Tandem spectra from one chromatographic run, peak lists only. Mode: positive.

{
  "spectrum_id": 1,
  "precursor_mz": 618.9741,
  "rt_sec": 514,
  "ms2": {"157.1212": 100, "233.1768": 54, "206.1383": 53, "617.4397": 53, "291.2217": 49, "319.7450": 45, "290.7229": 43, "117.0900": 37, "215.1631": 33, "175.1321": 29}
}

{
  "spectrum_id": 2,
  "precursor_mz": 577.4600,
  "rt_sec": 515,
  "ms2": {"568.9327": 100, "569.4358": 80, "173.1532": 49, "571.4089": 29, "298.7401": 28, "231.1952": 24, "115.1118": 22, "569.9370": 22, "269.7176": 20, "117.0900": 18}
}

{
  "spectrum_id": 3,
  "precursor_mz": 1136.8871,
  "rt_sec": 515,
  "ms2": {"173.1512": 100, "115.1107": 93, "175.1329": 55, "231.1989": 54, "233.1782": 48, "786.5246": 46, "1119.8391": 46, "117.0913": 43, "291.2387": 43, "118.0960": 41}
}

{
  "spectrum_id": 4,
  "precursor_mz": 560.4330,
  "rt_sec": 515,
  "ms2": {"557.4375": 100, "558.4404": 52, "173.1528": 33, "233.1725": 21, "175.1336": 20, "117.0896": 19, "115.1119": 15, "231.1931": 12, "558.8859": 12, "291.2160": 10}
}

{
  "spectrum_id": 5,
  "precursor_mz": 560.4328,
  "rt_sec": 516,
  "ms2": {"557.4383": 100, "173.1539": 95, "558.4406": 84, "233.1733": 63, "117.0909": 56, "175.1325": 56, "231.1934": 45, "115.1114": 38, "291.2163": 37, "349.2575": 33}
}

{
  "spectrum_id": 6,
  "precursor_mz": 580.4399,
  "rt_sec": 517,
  "ms2": {"577.9489": 100, "577.4476": 78, "578.4513": 47, "569.4362": 44, "568.9335": 32, "173.1538": 29, "571.4096": 23, "569.9363": 18, "571.9121": 16, "115.1117": 12}
}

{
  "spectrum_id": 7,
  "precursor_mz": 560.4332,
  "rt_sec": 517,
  "ms2": {"173.1532": 100, "233.1744": 56, "115.1107": 50, "117.0906": 47, "175.1320": 38, "291.2146": 37, "231.1944": 31, "349.2576": 24, "407.2972": 21, "557.4362": 16}
}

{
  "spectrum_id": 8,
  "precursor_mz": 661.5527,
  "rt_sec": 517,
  "ms2": {"659.4733": 100, "278.2131": 63, "583.4180": 61, "605.5339": 61, "173.1562": 59, "177.1170": 59, "658.7962": 59, "277.7126": 56, "571.3032": 56, "338.2761": 54}
}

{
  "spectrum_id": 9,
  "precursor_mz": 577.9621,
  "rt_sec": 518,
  "ms2": {"568.9343": 100, "569.4362": 69, "173.1535": 29, "571.4108": 29, "569.9376": 25, "115.1115": 18, "571.9129": 15, "231.1941": 14, "298.7380": 14, "117.0906": 13}
}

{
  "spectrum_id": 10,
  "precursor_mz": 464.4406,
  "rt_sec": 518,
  "ms2": {"447.3998": 100, "448.4059": 34, "195.1225": 27, "133.0854": 18, "107.0695": 9, "462.3474": 8, "294.9421": 7, "448.3560": 7, "341.3426": 7, "117.0871": 6}
}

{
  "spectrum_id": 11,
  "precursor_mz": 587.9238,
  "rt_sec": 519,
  "ms2": {"579.9008": 100, "173.1513": 77, "582.9502": 68, "584.4135": 56, "231.1954": 52, "579.4016": 50, "247.0467": 48, "115.1108": 46, "251.1647": 41, "365.1452": 40}
}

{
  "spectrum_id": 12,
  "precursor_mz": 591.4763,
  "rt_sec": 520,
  "ms2": {"588.4041": 100, "588.9049": 95, "589.3818": 78, "582.9490": 53, "583.4503": 41, "589.8813": 28, "587.9117": 25, "173.1527": 23, "231.1950": 21, "579.9008": 18}
}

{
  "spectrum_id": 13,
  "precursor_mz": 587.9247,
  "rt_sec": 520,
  "ms2": {"579.3981": 100, "579.8999": 85, "173.1543": 79, "582.9475": 34, "307.1058": 33, "231.1963": 30, "249.0614": 29, "396.2598": 27, "580.4096": 27, "584.4089": 26}
}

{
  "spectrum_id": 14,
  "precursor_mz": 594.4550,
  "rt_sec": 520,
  "ms2": {"591.9645": 100, "591.4614": 61, "592.4653": 46, "590.8922": 19, "591.3872": 19, "591.8901": 17, "568.9323": 15, "583.4507": 14, "173.1514": 11, "115.1130": 10}
}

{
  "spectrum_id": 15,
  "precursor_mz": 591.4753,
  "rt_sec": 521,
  "ms2": {"588.8976": 100, "589.3849": 94, "173.1528": 55, "588.4075": 54, "589.8795": 49, "587.9130": 43, "583.4510": 43, "582.9476": 37, "115.1114": 31, "579.8994": 20}
}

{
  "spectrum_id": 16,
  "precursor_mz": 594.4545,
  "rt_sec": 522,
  "ms2": {"591.9619": 100, "591.4615": 69, "592.4662": 51, "568.9348": 12, "591.8901": 12, "583.4434": 11, "590.8871": 11, "583.9456": 11, "173.1548": 9, "582.9462": 9}
}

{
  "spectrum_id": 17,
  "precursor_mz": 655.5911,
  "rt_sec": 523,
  "ms2": {"339.2889": 100, "601.5175": 88, "337.2727": 67, "619.5264": 47, "602.5233": 45, "157.1192": 32, "340.2904": 27, "338.2732": 25, "263.2389": 23, "175.1328": 22}
}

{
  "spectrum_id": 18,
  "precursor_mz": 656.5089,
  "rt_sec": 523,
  "ms2": {"339.2886": 100, "603.5329": 63, "337.2744": 54, "648.4819": 51, "601.5115": 49, "157.1207": 41, "647.9768": 40, "340.2926": 34, "582.3991": 34, "619.5280": 32}
}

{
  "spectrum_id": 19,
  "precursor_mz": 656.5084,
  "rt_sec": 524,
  "ms2": {"339.2907": 100, "157.1222": 63, "603.5283": 43, "647.9844": 42, "117.0905": 34, "583.4127": 29, "158.1258": 25, "648.4811": 23, "604.5334": 20, "355.2843": 19}
}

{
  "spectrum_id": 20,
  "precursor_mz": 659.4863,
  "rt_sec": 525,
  "ms2": {"656.4940": 100, "656.9935": 75, "657.4940": 67, "339.2860": 17, "648.4807": 15, "647.9819": 14, "157.1229": 13, "648.9775": 13, "117.0912": 12, "233.1726": 11}
}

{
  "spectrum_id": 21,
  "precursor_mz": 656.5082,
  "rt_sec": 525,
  "ms2": {"647.9817": 100, "339.2913": 77, "157.1225": 67, "648.4782": 48, "115.0738": 44, "603.5336": 41, "650.4628": 32, "117.0914": 31, "582.3998": 28, "175.1302": 27}
}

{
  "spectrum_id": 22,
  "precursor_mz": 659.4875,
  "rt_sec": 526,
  "ms2": {"656.4944": 100, "656.9949": 59, "657.5005": 32, "582.4026": 12, "157.1218": 11, "339.2870": 11, "648.4802": 8, "291.2190": 8, "649.4839": 8, "337.2758": 7}
}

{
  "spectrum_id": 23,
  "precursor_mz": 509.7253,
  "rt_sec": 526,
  "ms2": {"233.1750": 100, "175.1319": 90, "117.0886": 78, "173.1505": 45, "174.1447": 31, "349.2589": 25, "291.2151": 22, "232.1845": 20, "261.2074": 20, "115.0732": 19}
}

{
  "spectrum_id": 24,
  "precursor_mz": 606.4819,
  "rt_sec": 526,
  "ms2": {"597.9544": 100, "598.4559": 76, "173.1526": 27, "598.9557": 26, "600.4321": 24, "115.1108": 23, "600.9312": 20, "117.0909": 17, "231.1947": 16, "269.7195": 16}
}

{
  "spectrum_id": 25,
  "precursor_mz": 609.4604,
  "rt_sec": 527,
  "ms2": {"606.9691": 100, "606.4692": 79, "607.4705": 47, "173.1527": 34, "598.4544": 32, "597.9536": 23, "115.1112": 13, "231.1936": 12, "269.7183": 10, "598.9554": 10}
}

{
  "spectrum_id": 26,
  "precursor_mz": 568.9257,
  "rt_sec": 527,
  "ms2": {"568.9333": 100, "173.1530": 73, "233.1743": 27, "117.0898": 27, "231.1956": 25, "115.1112": 25, "269.7193": 25, "175.1333": 25, "298.7378": 21, "241.1967": 17}
}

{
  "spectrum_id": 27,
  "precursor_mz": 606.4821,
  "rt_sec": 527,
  "ms2": {"597.9553": 100, "598.4554": 63, "173.1534": 41, "598.9570": 25, "115.1117": 18, "231.1953": 18, "600.4319": 16, "117.0911": 14, "600.9335": 14, "298.7412": 13}
}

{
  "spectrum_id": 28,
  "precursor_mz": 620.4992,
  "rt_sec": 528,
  "ms2": {"617.4335": 100, "173.1527": 61, "616.9323": 56, "618.9068": 46, "618.4332": 45, "175.1290": 44, "611.9662": 32, "612.4724": 31, "617.9323": 29, "618.9473": 27}
}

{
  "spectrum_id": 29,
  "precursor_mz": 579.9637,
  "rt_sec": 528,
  "ms2": {"577.4482": 100, "568.9330": 80, "577.9486": 68, "569.4348": 61, "571.4108": 46, "578.4503": 37, "173.1528": 34, "571.9114": 33, "569.9337": 28, "231.1954": 23}
}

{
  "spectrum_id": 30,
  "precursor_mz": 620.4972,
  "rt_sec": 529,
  "ms2": {"617.4333": 100, "617.9384": 81, "616.9336": 59, "618.4349": 38, "612.4780": 35, "618.9274": 30, "611.9720": 30, "231.1939": 26, "173.1528": 26, "117.0896": 25}
}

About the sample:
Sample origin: Homo sapiens
MS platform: maXis
Preparation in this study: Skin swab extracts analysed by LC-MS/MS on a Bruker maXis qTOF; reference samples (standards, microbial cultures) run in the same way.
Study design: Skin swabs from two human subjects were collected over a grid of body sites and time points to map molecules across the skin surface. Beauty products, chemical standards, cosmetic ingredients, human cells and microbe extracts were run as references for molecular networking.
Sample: material: skin swab
Title: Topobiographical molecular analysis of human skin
